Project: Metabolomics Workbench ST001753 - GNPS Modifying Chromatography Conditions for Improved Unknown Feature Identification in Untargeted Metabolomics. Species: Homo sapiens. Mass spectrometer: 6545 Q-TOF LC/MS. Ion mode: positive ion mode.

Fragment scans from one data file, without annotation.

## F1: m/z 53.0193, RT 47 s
pk 49.9877 100
pk 41.5118 13
pk 51.0740 1

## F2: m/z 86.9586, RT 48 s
pk 42.9667 100
pk 40.9704 83
pk 86.9576 15
pk 58.9606 11
pk 73.9480 5
pk 56.9646 5
pk 41.0394 4
pk 44.0487 1
pk 70.0648 1
pk 41.9583 1

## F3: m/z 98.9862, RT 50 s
pk 55.9814 100
pk 70.9799 40
pk 81.9610 30
pk 58.9615 13
pk 54.9857 10
pk 68.9659 10
pk 42.9857 10
pk 56.9647 5
pk 80.9734 4
pk 40.9691 3
pk 60.9576 3
pk 98.9843 2

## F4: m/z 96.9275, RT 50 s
pk 56.9654 100
pk 68.9826 37
pk 96.9256 6
pk 40.9873 3
pk 42.9858 2

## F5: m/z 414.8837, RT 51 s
pk 254.8972 100
pk 368.8730 37
pk 238.9192 33
pk 300.9988 32
pk 300.9026 29
pk 186.9219 27
pk 285.0201 24
pk 154.9423 9
pk 216.9115 8
pk 214.9149 8
pk 239.9195 7
pk 278.8942 6
pk 225.9380 5
pk 274.8645 5
pk 239.0648 4
pk 194.9239 3
pk 278.9274 3
pk 216.0123 3
pk 254.9574 2
pk 278.9564 2
pk 238.9680 1

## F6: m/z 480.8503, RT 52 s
pk 282.9035 100
pk 90.9767 50
pk 344.8732 36
pk 220.9283 29
pk 350.8854 26
pk 282.9392 23
pk 412.8594 23
pk 214.9126 21
pk 82.9427 14
pk 206.9518 14
pk 98.9183 14
pk 286.8949 13
pk 361.3197 13
pk 367.0177 10
pk 284.9125 9
pk 276.9276 8
pk 164.9184 8
pk 80.9481 8
pk 218.9131 7
pk 152.9485 6
pk 208.8807 5
pk 296.9098 4
pk 328.8230 4
pk 412.9392 3
pk 261.9991 3
pk 351.2010 2
pk 344.9790 2
pk 283.1940 2

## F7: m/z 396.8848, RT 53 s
pk 80.9478 100
pk 82.9454 48
pk 135.0040 35
pk 220.9343 26
pk 261.9972 15
pk 268.8694 11
pk 260.8417 11
pk 292.8535 7
pk 210.8999 7
pk 96.9205 7
pk 339.1583 6
pk 328.8434 6
pk 329.1410 5
pk 278.8905 4
pk 196.8764 4
pk 231.7414 4
pk 280.8893 4
pk 280.9250 3
pk 329.2355 3
pk 200.8529 2
pk 329.3174 2
pk 80.9848 2
pk 202.8849 1

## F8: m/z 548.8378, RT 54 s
pk 216.9212 100
pk 226.9475 94
pk 218.9203 90
pk 96.9219 50
pk 98.9176 40
pk 80.9472 29
pk 82.9450 28
pk 354.8236 25
pk 208.8883 25
pk 354.7654 24
pk 90.9782 24
pk 219.9176 18
pk 318.7991 18
pk 191.0761 17
pk 222.8656 15
pk 355.1042 15
pk 238.8564 15
pk 284.8316 14
pk 328.8382 13
pk 169.9813 13
pk 296.8649 13
pk 412.8242 13
pk 314.8550 13
pk 249.0338 12
pk 344.8034 12
pk 316.9593 12
pk 362.7867 11
pk 234.8949 11

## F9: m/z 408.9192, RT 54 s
pk 96.9212 100
pk 244.8664 17
pk 341.0468 14
pk 106.9491 12
pk 112.8987 11
pk 273.9154 11
pk 164.9250 10
pk 186.9117 10
pk 90.9760 9
pk 224.8742 9
pk 98.9196 9
pk 114.8940 8
pk 156.8756 8
pk 222.8816 8
pk 232.8968 7
pk 212.8362 6
pk 190.0417 6
pk 82.9452 6
pk 290.8538 6
pk 177.0593 5
pk 302.8293 5
pk 185.9582 5
pk 282.9031 5
pk 304.8240 5
pk 351.9008 4
pk 225.9432 4
pk 348.9762 4
pk 224.9103 4

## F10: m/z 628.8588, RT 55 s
pk 534.9058 100
pk 476.9382 95
pk 492.9199 84
pk 96.9213 77
pk 418.9775 67
pk 512.9171 67
pk 288.9232 58
pk 128.1374 56
pk 112.8954 52
pk 570.8571 47
pk 445.8529 47
pk 454.9018 46
pk 560.9059 43
pk 554.8885 43
pk 386.7588 42
pk 403.0072 38
pk 381.0123 36
pk 435.8063 35
pk 434.7939 34
pk 250.0169 31
pk 467.7915 31
pk 98.9176 31
pk 114.8929 30
pk 450.9987 25
pk 326.8373 21
pk 444.6707 21
pk 466.7496 19
pk 571.0573 18

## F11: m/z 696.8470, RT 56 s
pk 520.9201 100
pk 578.8817 67
pk 80.9455 65
pk 660.8691 52
pk 636.8389 50
pk 135.0001 47
pk 232.8964 47
pk 518.9188 40
pk 500.6778 38
pk 580.8806 29
pk 622.8611 25
pk 221.0185 25
pk 628.8751 21
pk 405.6584 19
pk 82.9455 19
pk 629.0310 18
pk 403.0009 17
pk 544.9421 17
pk 462.9529 16
pk 628.8088 15
pk 581.0024 15
pk 579.9016 14
pk 639.9540 14
pk 576.9002 11
pk 522.9260 11
pk 613.3716 10
pk 659.7222 9
pk 406.7772 8

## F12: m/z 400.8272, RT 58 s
pk 90.9779 100
pk 98.9185 36
pk 80.9490 26
pk 214.8285 15
pk 91.0052 8
pk 98.9579 2

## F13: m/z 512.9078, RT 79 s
pk 454.9498 100
pk 396.9894 53
pk 135.0015 20
pk 191.0759 16
pk 512.9075 11
pk 80.9482 11
pk 191.0322 11
pk 397.9893 10
pk 301.9493 10
pk 134.9826 9
pk 319.9649 9
pk 205.0945 9
pk 194.0227 9
pk 327.8688 9
pk 140.9015 8
pk 205.9783 8
pk 453.0036 7
pk 398.0443 7
pk 401.0717 7
pk 271.0120 6
pk 331.0906 6
pk 178.0192 6
pk 439.9286 5
pk 354.2980 5
pk 282.9067 5
pk 114.8904 5
pk 250.9189 5
pk 319.0631 5

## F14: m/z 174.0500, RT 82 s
pk 69.9947 100
pk 44.0497 51
pk 114.1110 38
pk 157.0885 29
pk 70.0630 28
pk 60.9493 13
pk 100.1172 6
pk 70.0277 5
pk 156.0095 2

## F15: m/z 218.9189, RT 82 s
pk 144.1020 100
pk 82.9448 46
pk 90.9759 33
pk 159.0489 31
pk 98.9773 24
pk 84.0804 23
pk 62.9810 21
pk 46.9856 18
pk 86.9917 16
pk 130.0863 16
pk 129.1011 11
pk 177.0634 11
pk 127.0399 5
pk 82.9702 2
pk 130.1140 2
pk 91.0086 1

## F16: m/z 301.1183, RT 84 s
pk 143.0307 100
pk 182.0782 80
pk 140.0683 50
pk 162.0492 33
pk 202.0670 32
pk 168.0634 23
pk 222.1098 22
pk 158.1157 19
pk 258.1301 16
pk 243.0404 16
pk 204.0948 14
pk 185.0306 13
pk 98.0965 13
pk 266.0993 13
pk 201.0612 12
pk 240.1148 12
pk 83.0087 11
pk 132.9832 11
pk 156.1463 11
pk 182.0374 11
pk 120.0002 10
pk 257.0407 10
pk 152.9885 10
pk 212.0840 9
pk 256.1159 8
pk 164.0494 8
pk 118.0827 8
pk 170.0229 6

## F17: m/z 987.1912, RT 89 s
pk 695.0969 100
pk 987.1865 40
pk 696.1009 12
pk 315.0797 11
pk 734.5668 2
pk 359.0420 2
pk 331.0532 1
pk 669.6774 1

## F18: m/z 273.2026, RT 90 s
pk 130.1083 100
pk 144.1021 20
pk 60.0558 17
pk 130.0492 9
pk 97.0296 7
pk 164.0714 5
pk 85.0526 4
pk 128.0315 4
pk 71.0606 4
pk 114.0545 4
pk 208.0614 3
pk 162.0540 3
pk 128.0719 3
pk 80.0493 3
pk 209.0626 3
pk 191.0787 3
pk 109.0751 3
pk 55.0180 2
pk 81.0347 2
pk 132.0625 2
pk 70.0659 2
pk 237.0834 2
pk 84.0433 2
pk 113.0805 2
pk 42.0334 2
pk 102.0536 2
pk 192.7973 1
pk 98.0575 1

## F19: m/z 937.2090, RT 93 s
pk 645.1147 100
pk 353.0244 14
pk 646.1165 12
pk 315.0781 1
pk 629.1452 1

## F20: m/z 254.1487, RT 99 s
pk 110.0693 100
pk 137.0437 82
pk 156.0729 34
pk 152.1147 27
pk 95.0597 13
pk 193.0535 11
pk 43.0202 10
pk 136.0607 8
pk 190.0655 7
pk 168.8804 4
pk 254.1454 4
pk 152.1485 3
pk 84.0783 2
pk 137.0840 2

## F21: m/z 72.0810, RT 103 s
pk 57.0491 100
pk 55.0460 59
pk 42.0265 46
pk 56.0411 38
pk 53.0307 5
pk 44.0423 4

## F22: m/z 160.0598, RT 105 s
pk 56.0401 100
pk 55.0449 92
pk 86.0488 71
pk 60.0711 46
pk 42.0255 44
pk 74.0496 40
pk 101.0480 40
pk 60.0346 39
pk 45.0251 23
pk 59.0394 22
pk 83.0381 21
pk 114.0426 14
pk 132.0527 13
pk 58.0192 9
pk 88.0279 9
pk 102.0432 6
pk 43.0095 6
pk 44.0411 6
pk 70.0552 5
pk 58.0558 4
pk 59.0027 3
pk 41.0298 2
pk 59.0623 2
pk 104.0581 1
pk 45.0488 1
pk 73.0549 1
pk 68.0390 1

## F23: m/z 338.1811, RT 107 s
pk 175.1044 100
pk 136.0624 93
pk 204.0099 32
pk 321.1394 31
pk 204.0643 31
pk 60.0462 25
pk 206.0778 25
pk 70.0547 23
pk 146.0060 19
pk 205.0148 17
pk 116.0572 17
pk 158.0794 17
pk 112.0751 16
pk 303.1285 15
pk 176.0327 13
pk 278.1360 13
pk 280.0406 12
pk 248.0430 11
pk 132.9948 10
pk 131.9898 9
pk 234.0345 9
pk 233.0325 8
pk 231.1150 8
pk 203.0633 8
pk 279.0398 7
pk 207.0811 7
pk 72.0704 7
pk 177.9946 6

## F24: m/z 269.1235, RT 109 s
pk 110.0588 100
pk 156.0623 56
pk 114.0414 15
pk 72.0343 14
pk 164.0661 7
pk 210.0707 4
pk 95.0488 4
pk 56.9539 4
pk 181.0910 3
pk 83.0495 3
pk 110.0346 3
pk 86.0862 3
pk 223.1046 3
pk 84.0694 2
pk 126.0092 2
pk 233.0881 2
pk 147.0763 2
pk 69.0332 2
pk 225.1645 2
pk 142.0717 2
pk 222.1095 2
pk 192.0611 1
pk 62.9699 1
pk 211.1322 1
pk 146.0063 1
pk 178.1212 1
pk 122.0587 1
pk 81.0605 1

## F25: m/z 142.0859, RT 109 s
pk 68.0392 100
pk 96.0691 58
pk 70.0550 45
pk 86.0481 15
pk 72.0703 12
pk 42.0248 10
pk 113.0714 9
pk 58.0179 9
pk 41.0297 8
pk 44.0404 8
pk 56.0401 8
pk 97.0774 7
pk 82.0530 7
pk 114.0799 7
pk 74.0490 6
pk 55.0444 6
pk 124.0647 6
pk 87.0881 6
pk 69.0596 6
pk 114.0423 5
pk 80.0422 5
pk 43.0195 3
pk 71.0480 3
pk 96.0326 3
pk 98.0831 1

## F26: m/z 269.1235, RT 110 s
pk 110.0591 100
pk 156.0634 38
pk 72.0334 15
pk 114.0415 13
pk 136.0596 5
pk 164.0680 5
pk 83.0465 5
pk 56.0408 4
pk 93.0327 3
pk 171.0806 3
pk 210.0664 3
pk 96.0557 2
pk 110.9993 2
pk 223.1003 2
pk 131.0395 2
pk 109.0119 2
pk 206.1108 2
pk 138.0080 1
pk 86.0835 1
pk 128.9365 1
pk 171.0615 1
pk 207.0281 1
pk 126.9600 1
pk 140.0554 1
pk 116.0585 1
pk 98.0682 1
pk 181.0923 1
pk 124.0734 1

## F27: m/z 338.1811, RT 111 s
pk 175.1051 100
pk 136.0626 72
pk 206.0780 34
pk 321.1421 33
pk 158.0779 25
pk 70.0547 23
pk 205.0134 20
pk 280.0446 17
pk 60.0448 16
pk 131.9903 14
pk 303.1286 12
pk 304.1320 9
pk 116.0572 9
pk 248.0490 8
pk 146.0048 8
pk 204.0100 7
pk 160.0181 7
pk 57.0230 7
pk 170.0338 6
pk 177.0911 6
pk 130.0835 6
pk 279.0443 6
pk 72.0700 6
pk 261.1123 6
pk 88.0094 6
pk 262.0334 5
pk 191.9976 5
pk 159.0136 5

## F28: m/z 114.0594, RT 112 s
pk 56.0400 100
pk 44.0411 87
pk 60.0340 19
pk 43.0206 17
pk 59.0032 13
pk 86.0500 9
pk 41.0305 8
pk 43.0451 7
pk 68.0383 7
pk 58.0185 6
pk 70.0548 5
pk 97.0774 5
pk 57.0101 5
pk 42.0255 4
pk 80.0385 4
pk 86.0109 3
pk 82.0538 3
pk 96.0698 3
pk 72.0727 2
pk 40.0003 2
pk 55.0206 2
pk 72.9253 1

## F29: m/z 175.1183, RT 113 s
pk 70.0542 100
pk 60.0459 19
pk 72.0698 17
pk 130.0849 14
pk 158.0466 9
pk 84.9488 6
pk 116.0573 5
pk 128.0959 4
pk 100.9788 4
pk 56.9558 4
pk 75.0162 4
pk 132.0307 4
pk 45.0239 3
pk 81.9490 2
pk 71.0393 2
pk 70.0862 1
pk 43.0459 1
pk 70.9692 1

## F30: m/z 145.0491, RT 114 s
pk 85.0170 100
pk 57.0244 23
pk 43.0098 22
pk 99.0885 10
pk 41.0294 7
pk 85.0728 5
pk 84.9481 4
pk 69.0577 4
pk 45.0256 3
pk 56.0472 3
pk 81.9486 3
pk 86.0846 2
pk 59.0585 2
pk 98.9744 2
pk 65.0296 2
pk 69.0246 2
pk 72.0716 1
pk 58.0556 1
pk 51.0124 1

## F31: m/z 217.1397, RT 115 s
pk 70.0557 100
pk 84.0701 99
pk 158.0683 36
pk 55.0439 27
pk 41.0305 22
pk 112.0758 21
pk 74.0499 19
pk 217.1417 17
pk 87.0878 17
pk 98.0850 15
pk 102.0440 14
pk 95.0481 14
pk 114.0775 13
pk 112.0997 13
pk 130.0754 12
pk 59.0216 12
pk 58.0184 12
pk 171.1369 12
pk 69.0589 11
pk 140.0939 11
pk 74.0125 9
pk 57.0234 9
pk 86.0832 9
pk 122.0475 9
pk 71.0575 9
pk 156.9627 8
pk 175.1271 7
pk 72.0692 7

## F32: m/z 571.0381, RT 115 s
pk 402.9964 100
pk 234.9671 71
pk 212.9862 48
pk 337.0464 5
pk 396.9832 4
pk 401.0816 4
pk 440.0316 4
pk 212.9333 3
pk 235.0212 3
pk 413.9199 2
pk 403.1207 2
pk 382.0061 2
pk 403.2074 2
pk 418.0695 2
pk 291.0387 2
pk 140.9792 2
pk 213.9896 1
pk 212.7901 1
pk 369.0260 1
pk 408.0348 1
pk 468.0192 1
pk 403.1442 1
pk 192.0215 1
pk 235.2447 1
pk 403.9886 1
pk 474.9028 1
pk 400.4661 1
pk 367.9206 1

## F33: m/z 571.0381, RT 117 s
pk 402.9974 100
pk 234.9672 80
pk 212.9846 67
pk 337.0499 8
pk 404.0065 6
pk 184.0411 4
pk 291.9163 4
pk 213.9892 4
pk 235.9716 3
pk 379.0372 3
pk 343.0018 3
pk 396.9778 2
pk 255.0178 2
pk 359.9891 2
pk 420.9570 2
pk 250.9409 2
pk 199.9724 2
pk 397.8254 1
pk 332.8991 1
pk 322.9766 1
pk 404.2677 1
pk 393.0767 1
pk 401.0776 1
pk 424.9767 1
pk 403.9172 1
pk 353.0096 1
pk 132.0910 1

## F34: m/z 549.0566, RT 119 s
pk 212.9859 100
pk 381.0117 45
pk 323.9857 12
pk 367.9734 9
pk 402.9937 6
pk 380.9664 5
pk 337.0185 4
pk 359.0273 4
pk 213.9903 4
pk 192.0070 4
pk 419.0066 4
pk 382.0187 3
pk 535.8149 3
pk 356.0305 3
pk 264.9701 3
pk 234.9899 3
pk 199.9748 3
pk 312.8919 3
pk 290.9891 2
pk 368.0511 2
pk 180.8818 2
pk 379.1076 2
pk 309.0299 2
pk 222.9394 2
pk 418.9772 2
pk 375.0086 2
pk 549.0521 2
pk 337.0479 2

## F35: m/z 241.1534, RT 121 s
pk 58.0573 100
pk 84.0704 95
pk 144.0901 32
pk 132.9763 32
pk 84.9531 31
pk 180.0549 27
pk 86.0861 25
pk 126.1034 23
pk 196.0804 21
pk 152.9789 21
pk 168.0858 19
pk 74.0119 17
pk 70.0588 16
pk 178.9496 12
pk 73.9960 12
pk 120.0012 11
pk 84.9940 11
pk 128.0918 10
pk 195.9561 8
pk 151.9719 8
pk 62.9703 7
pk 81.0239 5

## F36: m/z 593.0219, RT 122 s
pk 234.9681 100
pk 424.9797 84
pk 402.9968 43
pk 212.9863 18
pk 256.9319 11
pk 84.9489 7
pk 181.0014 7
pk 403.9963 6
pk 381.9766 6
pk 359.0313 6
pk 192.0453 5
pk 212.9361 5
pk 593.0297 5
pk 529.9525 5
pk 299.9544 5
pk 235.9722 4
pk 220.0114 4
pk 467.9751 4
pk 233.9559 4
pk 461.9771 4
pk 412.0335 4
pk 304.0434 4
pk 313.9953 4
pk 246.9336 3
pk 464.0832 3
pk 235.0247 3
pk 412.9474 3
pk 446.9537 3

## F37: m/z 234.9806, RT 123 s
pk 102.0447 100
pk 87.9672 94
pk 71.9729 55
pk 163.9667 53
pk 56.0411 45
pk 141.9863 24
pk 143.0695 23
pk 116.0593 20
pk 60.0360 15
pk 72.0349 14
pk 146.9911 14
pk 65.9731 13
pk 69.0600 13
pk 146.0206 12
pk 136.9546 11
pk 90.0423 10
pk 132.9723 9
pk 62.9716 9
pk 169.9859 8
pk 132.0544 8
pk 86.0491 8
pk 49.9938 7
pk 86.9837 5
pk 216.9529 5
pk 190.9903 2
pk 88.0832 2
pk 72.0084 1
pk 116.0964 1

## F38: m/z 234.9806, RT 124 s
pk 87.9673 100
pk 56.0409 55
pk 217.1127 50
pk 71.9732 44
pk 132.0515 22
pk 163.9663 22
pk 41.0310 19
pk 160.0445 18
pk 141.9855 17
pk 102.0403 11
pk 88.1200 10
pk 121.0215 7
pk 216.9593 6
pk 159.9559 5
pk 144.1318 5
pk 216.1035 3
pk 125.9936 2
pk 217.1752 2

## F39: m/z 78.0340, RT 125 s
pk 52.0112 100
pk 51.0155 91
pk 50.0073 18
pk 58.0587 15
pk 49.9800 15
pk 53.0300 10
pk 49.9957 3
pk 52.0416 1
pk 60.6695 1

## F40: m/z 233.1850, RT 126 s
pk 144.1272 100
pk 116.0597 44
pk 86.0862 30
pk 58.0567 27
pk 176.0558 19
pk 100.1014 14
pk 44.0428 9
pk 56.0407 9
pk 112.1012 8
pk 158.1008 8
pk 216.0185 7
pk 69.0628 6
pk 175.0350 6
pk 124.1023 6
pk 100.9828 6
pk 152.0540 4
pk 74.0132 3
pk 96.9117 3
pk 215.0974 3
pk 178.8310 2
pk 128.0619 2
pk 143.0527 2

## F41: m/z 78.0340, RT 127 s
pk 52.0102 100
pk 51.0151 28
pk 51.0018 21
pk 50.0084 11
pk 52.0375 2

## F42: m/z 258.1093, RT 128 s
pk 104.0967 100
pk 154.9589 24
pk 60.0732 18
pk 124.9896 18
pk 166.0512 11
pk 112.9477 10
pk 84.0359 10
pk 114.1094 8
pk 86.0879 8
pk 198.0742 8
pk 125.0591 7
pk 158.0111 7
pk 196.9638 6
pk 227.1627 6
pk 216.9712 5
pk 98.0757 5
pk 110.0591 4
pk 130.0394 4
pk 84.0704 4
pk 44.0411 4
pk 84.9532 3
pk 127.1156 3
pk 125.0191 3
pk 139.0835 2
pk 184.0651 2
pk 229.1366 2
pk 152.9762 2
pk 159.0332 2

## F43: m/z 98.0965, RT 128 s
pk 70.0562 100
pk 55.0464 88
pk 79.0447 77
pk 69.0484 37
pk 42.0268 36
pk 81.0624 34
pk 44.0075 32
pk 44.0423 29
pk 83.0526 24
pk 43.0468 22
pk 43.0221 18
pk 56.0413 16
pk 52.0089 6
pk 69.0246 3
pk 69.0738 3

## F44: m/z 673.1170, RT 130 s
pk 673.1103 100
pk 337.0507 50
pk 381.0164 16
pk 315.0674 14
pk 338.0544 6
pk 466.9516 6
pk 331.0340 5
pk 372.0501 5
pk 388.0853 5
pk 174.0003 5
pk 406.0573 5
pk 413.0815 4
pk 414.0155 4
pk 455.0391 4
pk 544.0494 4
pk 242.0054 4
pk 492.0906 4
pk 316.0737 4
pk 492.9318 4
pk 484.0059 4
pk 375.0102 4
pk 376.8870 3
pk 558.0494 3
pk 614.9860 3
pk 169.9742 3
pk 656.0692 3
pk 492.0143 3
pk 554.0228 3

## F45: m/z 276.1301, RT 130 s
pk 231.0985 100
pk 140.0585 51
pk 84.0717 42
pk 61.0024 34
pk 97.0185 30
pk 40.9552 27
pk 85.0194 26
pk 72.0748 24
pk 43.0354 23
pk 164.0585 22
pk 240.0808 22
pk 117.0396 22
pk 180.0508 21
pk 85.0783 20
pk 171.0419 19
pk 138.0421 19
pk 90.0454 17
pk 60.0718 15
pk 41.0328 15
pk 127.0638 15
pk 56.9570 14
pk 115.0284 14
pk 143.1174 14
pk 80.0417 13
pk 116.0063 13
pk 60.0493 13
pk 98.9764 13
pk 203.1060 12

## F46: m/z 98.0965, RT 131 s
pk 42.0279 100
pk 70.0571 76
pk 81.0607 66
pk 55.0471 52
pk 41.0331 51
pk 56.0444 30
pk 66.0390 27
pk 79.0445 21
pk 53.0309 14
pk 96.0670 13
pk 44.0066 12
pk 55.9874 7
pk 83.0669 3

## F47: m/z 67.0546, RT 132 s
pk 41.0327 100
pk 44.5707 3
pk 40.0130 3

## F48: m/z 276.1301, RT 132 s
pk 115.0319 100
pk 86.0528 99
pk 182.0696 91
pk 85.0203 84
pk 72.0735 76
pk 44.0431 73
pk 87.0183 70
pk 61.0027 61
pk 216.0828 59
pk 231.1009 56
pk 129.0897 56
pk 170.0372 53
pk 90.0467 52
pk 97.9944 50
pk 43.0115 50
pk 140.0556 50
pk 256.0550 47
pk 103.0327 46
pk 197.0792 46
pk 216.0417 45
pk 204.0116 44
pk 233.0739 43
pk 138.0448 42
pk 144.9790 42
pk 131.9951 38
pk 181.1063 33
pk 248.0281 32
pk 164.0612 32

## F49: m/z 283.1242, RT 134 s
pk 151.0687 100
pk 150.0660 83
pk 226.0332 18
pk 40.9549 8
pk 154.0749 8
pk 154.0572 7
pk 283.1283 7
pk 156.0641 6
pk 152.0217 6
pk 170.0305 5
pk 77.0155 5
pk 153.0100 4
pk 110.0596 3
pk 166.0694 3
pk 167.0736 3
pk 99.0510 3
pk 124.0329 3
pk 62.0245 3
pk 237.1288 2
pk 223.0870 2
pk 263.0111 2
pk 110.9634 1
pk 177.0795 1
pk 194.9918 1

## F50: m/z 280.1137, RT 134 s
pk 221.0076 100
pk 104.0989 45
pk 216.1108 33
pk 86.0868 31
pk 244.1075 20
pk 102.0813 17
pk 198.1002 15
pk 148.0627 12
pk 70.0205 12
pk 127.0285 12
pk 84.0718 11
pk 161.0565 11
pk 219.9773 11
pk 149.0460 11
pk 143.0476 10
pk 55.0473 9
pk 85.0185 9
pk 111.0381 7
pk 176.0255 7
pk 107.0405 7
pk 125.9226 6
pk 146.0482 6
pk 244.0776 6
pk 136.0259 6
pk 122.0180 5
pk 165.0271 5
pk 150.0811 5
pk 101.0515 5

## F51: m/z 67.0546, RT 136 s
pk 41.0329 100
pk 65.0299 22
pk 40.0121 20
